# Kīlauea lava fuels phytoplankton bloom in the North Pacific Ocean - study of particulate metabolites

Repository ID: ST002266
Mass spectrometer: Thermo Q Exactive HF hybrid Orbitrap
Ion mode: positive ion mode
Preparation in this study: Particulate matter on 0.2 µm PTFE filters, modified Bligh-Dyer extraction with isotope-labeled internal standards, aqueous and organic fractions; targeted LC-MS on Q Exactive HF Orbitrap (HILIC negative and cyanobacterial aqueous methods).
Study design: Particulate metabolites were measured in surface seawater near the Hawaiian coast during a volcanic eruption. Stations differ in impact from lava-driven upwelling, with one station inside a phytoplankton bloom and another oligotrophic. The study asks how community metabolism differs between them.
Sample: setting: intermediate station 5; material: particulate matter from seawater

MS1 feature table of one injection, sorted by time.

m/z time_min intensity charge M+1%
114.0174 10.92 5.2e4 - -
143.0604 10.93 2.6e5 - -
124.0413 10.93 9.0e4 - -
232.1696 10.93 5.2e4 - -
144.9960 10.94 4.6e4 - -
131.0350 10.94 4.0e4 - -
102.3007 10.94 3.4e4 - -
102.0916 10.94 9.8e4 - -
220.0787 10.95 3.7e4 - -
91.0547 10.96 6.3e5 1 8
205.0859 10.96 1.7e5 - -
335.1252 10.96 2.3e5 1 21
190.0498 10.96 2.2e5 1 13
358.2012 10.96 2.1e5 1 24
343.0964 10.96 5.7e4 - -
330.1698 10.96 4.6e4 - -
438.3790 10.96 4.1e4 - -
222.6175 10.97 6.0e4 - -
397.0959 10.97 5.1e4 - -
121.0286 10.97 4.3e4 - -
141.9833 10.98 4.0e4 - -
102.0916 10.98 8.8e4 - -
95.0495 10.99 1.1e5 - -
154.0049 10.99 7.0e4 - -
394.3528 10.99 5.2e4 - -
554.2565 10.99 5.1e4 - -
103.9559 11.00 2.2e5 - -
519.2195 11.00 6.1e4 - -
156.9906 11.01 1.5e5 - -
131.0350 11.01 4.0e4 - -
350.3264 11.01 5.5e4 - -
355.2818 11.01 4.1e4 - -
224.9713 11.02 4.8e4 - -
200.9911 11.02 3.7e4 - -
141.9835 11.03 3.9e4 - -
188.5634 11.04 1.5e5 - -
111.0205 11.05 4.6e5 - -
222.6170 11.05 5.3e4 - -
330.3367 11.06 1.2e5 1 24
102.0277 11.07 9.1e4 - -
144.9704 11.07 5.3e4 - -
144.9955 11.07 4.5e4 - -
131.0350 11.07 3.3e4 - -
111.0205 11.07 4.3e5 - -
156.9906 11.07 1.4e5 - -
95.0496 11.08 1.1e5 - -
183.9883 11.08 3.7e4 - -
111.0205 11.09 4.3e5 - -
94.5465 11.09 1.9e5 - -
214.9831 11.09 3.6e4 - -
123.5506 11.09 1.1e5 - -
102.0420 11.10 7.5e4 - -
195.0316 11.10 4.9e4 - -
188.5633 11.12 1.2e5 - -
183.9883 11.13 3.6e4 - -
188.5633 11.14 1.8e5 - -
95.0496 11.14 1.1e5 - -
222.6165 11.14 5.8e4 - -
200.9912 11.14 3.4e4 - -
209.0767 11.15 9.0e4 - -
111.5380 11.15 5.2e4 - -
129.0404 11.15 4.8e4 - -
131.0350 11.15 4.3e4 - -
156.9906 11.16 1.6e5 - -
103.0343 11.16 3.9e4 - -
102.3007 11.16 3.6e4 - -
103.9559 11.17 2.2e5 - -
307.9108 11.17 1.2e5 - -
311.9047 11.18 4.4e4 - -
102.0917 11.18 9.2e4 - -
169.0087 11.18 5.5e4 - -
188.5634 11.19 1.6e5 - -
95.5460 11.19 3.7e4 - -
183.9884 11.20 3.6e4 - -
276.9131 11.20 1.5e5 - -
326.8399 11.20 1.1e5 - -
324.8429 11.20 1.0e5 - -
197.0201 11.20 6.5e4 - -
131.0350 11.21 4.2e4 - -
126.5422 11.21 5.5e4 - -
111.0205 11.22 4.4e5 - -
102.0271 11.22 7.7e4 - -
125.0454 11.22 5.5e4 - -
156.9906 11.23 1.4e5 - -
299.2581 11.25 6.8e4 - -
327.8771 11.25 3.4e4 - -
102.0917 11.25 9.5e4 - -
111.5379 11.25 3.6e4 - -
111.5222 11.27 5.2e4 - -
122.5384 11.27 4.7e4 - -
218.1569 11.28 3.4e4 - -
199.9879 11.29 5.4e5 1 5
111.0205 11.29 4.5e5 - -
209.0766 11.29 7.6e4 - -
102.0276 11.29 7.0e4 - -
144.9707 11.29 4.3e4 - -
317.9397 11.30 7.4e4 - -
111.0205 11.30 4.1e5 - -
496.4206 11.30 3.4e4 - -
188.5634 11.31 1.9e5 - -
222.6154 11.31 5.8e4 - -
99.0141 11.31 3.4e4 - -
124.0413 11.31 9.5e4 - -
111.5379 11.31 4.6e4 - -
102.0917 11.32 9.2e4 - -
452.3948 11.32 7.0e4 - -
141.9835 11.33 5.5e4 - -
156.9906 11.33 1.4e5 - -
95.0496 11.33 1.0e5 - -
111.5380 11.34 4.8e4 - -
222.6138 11.36 6.0e4 - -
408.3683 11.36 1.2e5 1 31
105.0451 11.36 9.0e4 - -
199.9879 11.37 5.4e5 - -
156.9905 11.37 1.5e5 - -
391.3416 11.37 7.8e4 1 27
413.3236 11.37 5.2e4 - -
123.0405 11.38 6.8e5 - -
102.0410 11.38 6.7e4 - -
122.5575 11.38 4.2e4 - -
364.3420 11.38 8.8e4 - -
325.8800 11.40 9.4e4 - -
369.2974 11.40 6.2e4 - -
101.7687 11.40 3.8e4 - -
102.3007 11.40 3.7e4 - -
156.9906 11.42 1.5e5 - -
111.0205 11.42 4.5e5 - -
209.0767 11.42 6.8e4 - -
403.2326 11.42 3.7e4 - -
108.0232 11.43 7.1e4 - -
141.9834 11.43 4.2e4 - -
144.9936 11.44 3.7e4 - -
130.5217 11.44 1.2e5 - -
124.0414 11.44 9.0e4 - -
156.9906 11.46 1.4e5 - -
124.0414 11.47 7.6e4 - -
214.9861 11.47 6.1e4 - -
122.5384 11.48 4.7e4 - -
197.0201 11.49 6.6e4 - -
222.6146 11.49 5.2e4 2 45
169.0087 11.49 5.0e4 - -
237.0200 11.49 3.9e4 - -
246.6591 11.50 1.8e5 2 29
226.1457 11.50 1.0e5 2 33
313.2736 11.50 7.8e4 - -
415.2365 11.50 5.8e4 - -
331.2841 11.51 1.3e5 1 24
218.1569 11.51 4.3e4 - -
141.9834 11.51 4.0e4 - -
209.0766 11.51 6.2e4 - -
122.5565 11.53 4.5e4 - -
144.9955 11.53 4.4e4 - -
466.4102 11.53 4.0e4 - -
449.3836 11.54 4.4e4 - -
146.5185 11.54 3.7e4 - -
156.9906 11.54 1.5e5 - -
183.9882 11.55 3.9e4 - -
111.0205 11.55 4.8e5 - -
188.5633 11.55 1.3e5 - -
199.9879 11.57 5.0e5 - -
141.9834 11.57 4.4e4 - -
95.0496 11.58 1.1e5 - -
144.9948 11.59 3.9e4 - -
102.3007 11.59 3.4e4 - -
111.5380 11.60 4.5e4 - -
172.9563 11.60 4.5e5 - -
209.0767 11.60 8.3e4 - -
448.2904 11.60 3.3e4 - -
103.9559 11.62 2.5e5 - -
209.9872 11.63 2.3e5 - -
94.5460 11.63 2.1e5 - -
183.9884 11.63 3.5e4 - -
169.9773 11.63 2.9e5 - -
342.3365 11.63 3.3e4 - -
124.0413 11.64 1.0e5 - -
102.0415 11.64 6.7e4 - -
102.0273 11.64 5.4e4 - -
144.9947 11.64 4.9e4 - -
122.5576 11.64 4.5e4 - -
111.5378 11.64 3.5e4 - -
324.3259 11.64 6.3e4 - -
131.0350 11.64 4.6e4 - -
102.0917 11.65 9.1e4 - -
111.0205 11.66 4.3e5 - -
144.9963 11.69 3.3e4 - -
222.6150 11.70 5.4e4 - -
131.0349 11.70 3.7e4 - -
156.9906 11.70 1.4e5 - -
124.0413 11.70 8.2e4 - -
256.2634 11.71 2.7e5 1 19
111.0207 11.71 3.6e5 - -
284.2948 11.71 4.5e4 - -
111.5379 11.72 4.2e4 - -
111.0205 11.73 4.4e5 - -
199.9880 11.74 4.6e5 - -
125.0380 11.74 1.1e5 - -
102.0275 11.74 6.1e4 - -
111.5221 11.74 5.8e4 - -
448.2906 11.74 4.4e4 - -
156.9906 11.74 1.3e5 - -
115.0603 11.75 4.1e4 - -
442.2448 11.75 3.8e4 - -
199.9880 11.76 4.7e5 1 5
478.2757 11.76 3.7e4 - -
102.0917 11.76 9.5e4 - -
477.2819 11.76 7.1e4 - -
524.4524 11.77 5.0e4 - -
476.2793 11.78 3.4e5 - -
251.0467 11.78 6.4e4 - -
102.0412 11.78 5.7e4 - -
507.4259 11.78 4.4e4 - -
122.5568 11.78 3.8e4 - -
90.0089 11.79 3.3e4 - -
441.2421 11.79 1.7e5 - -
481.2346 11.79 6.1e4 - -
111.5379 11.79 4.2e4 - -
129.5357 11.79 3.4e4 - -
143.0604 11.80 2.9e5 - -
504.3105 11.80 4.4e4 - -
156.9906 11.80 1.3e5 - -
124.0416 11.80 7.4e4 - -
459.2526 11.80 4.8e4 - -
111.0205 11.82 4.6e5 - -
199.9880 11.82 4.5e5 1 6
156.9906 11.84 1.5e5 - -
131.0350 11.85 4.5e4 - -
102.0271 11.86 6.8e4 - -
358.3679 11.88 6.0e4 - -
114.0174 11.89 4.4e4 - -
141.9835 11.89 4.2e4 - -
102.0411 11.90 6.0e4 - -
409.3136 11.90 4.6e4 - -
420.3319 11.91 7.8e5 1 25
171.1379 11.91 3.2e5 1 11
156.9906 11.91 1.4e5 - -
403.3054 11.91 2.2e5 1 30
340.3210 11.91 7.7e4 1 24
448.3635 11.92 6.2e4 - -
222.6147 11.92 5.2e4 - -
111.5379 11.92 3.4e4 - -
111.0205 11.94 4.5e5 - -
282.2791 11.94 2.6e5 1 18
111.5379 11.94 3.7e4 - -
95.0496 11.95 9.0e4 - -
111.5222 11.95 4.5e4 - -
102.0917 11.96 1.1e5 - -
188.5634 11.97 1.3e5 - -
124.0412 11.97 1.0e5 - -
94.5460 11.98 2.1e5 - -
102.0274 11.98 6.8e4 - -
222.6129 11.99 5.4e4 - -
199.9880 12.00 4.3e5 - -
103.9559 12.00 2.2e5 - -
582.4942 12.00 4.6e4 1 46
124.0413 12.01 8.2e4 - -
102.3007 12.01 3.4e4 - -
156.9906 12.03 1.2e5 - -
188.5633 12.03 1.1e5 - -
214.9861 12.04 5.9e4 - -
102.0420 12.05 4.0e4 - -
103.9559 12.06 2.2e5 - -
95.0495 12.06 8.3e4 - -
102.0413 12.08 7.2e4 - -
122.5568 12.08 4.5e4 - -
102.0258 12.08 4.4e4 - -
199.9880 12.10 4.2e5 - -
222.6137 12.11 5.2e4 - -
359.3155 12.12 2.2e5 1 19
260.6747 12.12 2.2e5 2 30
102.0917 12.12 1.0e5 - -
341.3049 12.12 9.4e4 1 26
443.2681 12.12 7.2e4 1 33
486.2424 12.12 3.7e4 - -
267.2682 12.12 3.5e4 - -
240.1614 12.12 1.5e5 2 34
144.9946 12.12 5.0e4 - -
248.1476 12.12 3.5e4 - -
131.0350 12.15 4.3e4 - -
95.0495 12.17 6.9e4 - -
111.5380 12.17 4.0e4 - -
200.0076 12.18 7.4e5 - -
111.5218 12.18 4.1e4 - -
102.0415 12.19 6.3e4 - -
390.3131 12.20 3.3e4 - -
199.9879 12.20 4.2e5 1 6
188.5633 12.21 1.1e5 - -
428.3371 12.22 5.6e4 - -
111.0205 12.23 4.6e5 - -
222.6129 12.23 5.2e4 2 36
124.0412 12.23 7.4e4 - -
95.0496 12.24 6.8e4 - -
215.9799 12.25 2.9e5 1 7
201.0109 12.26 5.7e4 - -
156.9906 12.27 1.4e5 - -
271.2743 12.28 7.1e5 1 14
111.0205 12.28 4.8e5 - -
132.5313 12.28 1.6e5 - -
111.5222 12.28 5.0e4 - -
102.0416 12.28 6.4e4 - -
122.5575 12.28 3.9e4 - -
131.0349 12.28 3.9e4 - -
188.5633 12.30 1.0e5 - -
199.9879 12.32 3.8e5 1 6
202.0034 12.32 6.8e4 - -
111.5378 12.32 4.1e4 - -
131.0349 12.33 4.2e4 - -
111.0205 12.34 4.7e5 - -
156.9906 12.35 1.4e5 - -
133.5300 12.35 3.5e4 - -
131.0350 12.36 4.8e4 - -
115.0590 12.36 3.3e4 - -
222.6117 12.37 4.4e4 - -
111.5379 12.37 3.9e4 - -
284.2947 12.38 2.7e5 1 18
188.5633 12.38 1.1e5 - -
197.0201 12.38 5.9e4 - -
144.9941 12.38 4.8e4 - -
94.5459 12.39 2.2e5 - -
124.0413 12.39 7.7e4 - -
102.0274 12.39 6.2e4 - -
293.9303 12.42 4.5e4 - -
156.9905 12.43 1.2e5 - -
105.0451 12.43 1.0e5 - -
228.2322 12.43 5.3e4 - -
95.0496 12.43 8.7e4 - -
131.0349 12.43 4.5e4 - -
102.0917 12.44 1.2e5 - -
209.0767 12.45 7.2e4 - -
111.5379 12.45 3.7e4 - -
102.0275 12.46 4.9e4 - -
122.5576 12.47 3.8e4 - -
199.9879 12.48 3.7e5 - -
211.9843 12.48 1.6e5 - -
188.5634 12.48 1.3e5 - -
95.0496 12.49 8.5e4 - -
156.9906 12.50 1.4e5 - -
124.0413 12.50 7.4e4 - -
109.5243 12.50 5.2e4 - -
102.0274 12.50 5.1e4 - -
111.0205 12.51 4.3e5 - -
102.0414 12.51 6.1e4 - -
144.9938 12.51 4.8e4 - -
122.5563 12.51 4.3e4 - -
222.6132 12.52 4.8e4 - -
130.5334 12.52 3.6e5 - -
131.0350 12.52 4.8e4 - -
102.0916 12.54 9.8e4 - -
310.3103 12.55 4.6e4 - -
129.5357 12.55 4.0e4 - -
209.0766 12.55 6.7e4 - -
222.6113 12.55 5.4e4 - -
144.9679 12.56 4.4e4 - -
102.0271 12.56 5.4e4 - -
113.5176 12.56 3.7e4 - -
197.0201 12.57 5.8e4 - -
222.6125 12.58 4.7e4 - -
111.0234 12.58 3.5e4 - -
310.7593 12.59 3.3e4 - -
228.1957 12.60 5.1e4 - -
124.0413 12.61 7.6e4 - -
102.0423 12.63 4.2e4 - -
102.0412 12.63 6.3e4 - -
144.9949 12.63 4.9e4 - -
122.5572 12.63 4.6e4 - -
103.9558 12.65 2.3e5 - -
111.5220 12.65 4.0e4 - -
144.9955 12.66 4.7e4 - -
102.0917 12.67 1.0e5 - -
102.0274 12.67 5.7e4 - -
131.0350 12.67 4.5e4 - -
122.5384 12.67 4.2e4 - -
199.9880 12.68 3.4e5 1 7
218.1570 12.68 3.3e4 - -
297.2787 12.69 9.3e4 1 30
489.2484 12.69 3.9e4 - -
360.3106 12.69 3.6e4 - -
674.4627 12.70 5.2e5 1 45
657.4362 12.70 9.4e4 1 35
679.4179 12.70 4.1e4 - -
323.1852 12.70 4.1e4 - -
267.1225 12.70 3.8e4 - -
433.1857 12.70 3.5e4 - -
545.3112 12.70 1.0e5 1 39
601.3735 12.70 4.9e4 1 36
527.3003 12.70 4.3e4 - -
348.1951 12.70 4.1e4 - -
102.0257 12.71 4.1e4 - -
111.5221 12.72 5.0e4 - -
124.0413 12.72 8.3e4 - -
244.1907 12.72 4.7e4 - -
228.1958 12.73 1.1e5 - -
197.0201 12.73 5.1e4 - -
226.1802 12.73 4.2e4 - -
384.3472 12.73 2.8e5 1 22
338.3416 12.73 2.5e5 1 25
218.1570 12.76 3.6e4 - -
213.9829 12.77 8.9e5 1 6
102.0414 12.77 5.1e4 - -
102.0262 12.77 4.9e4 - -
122.5571 12.77 3.7e4 - -
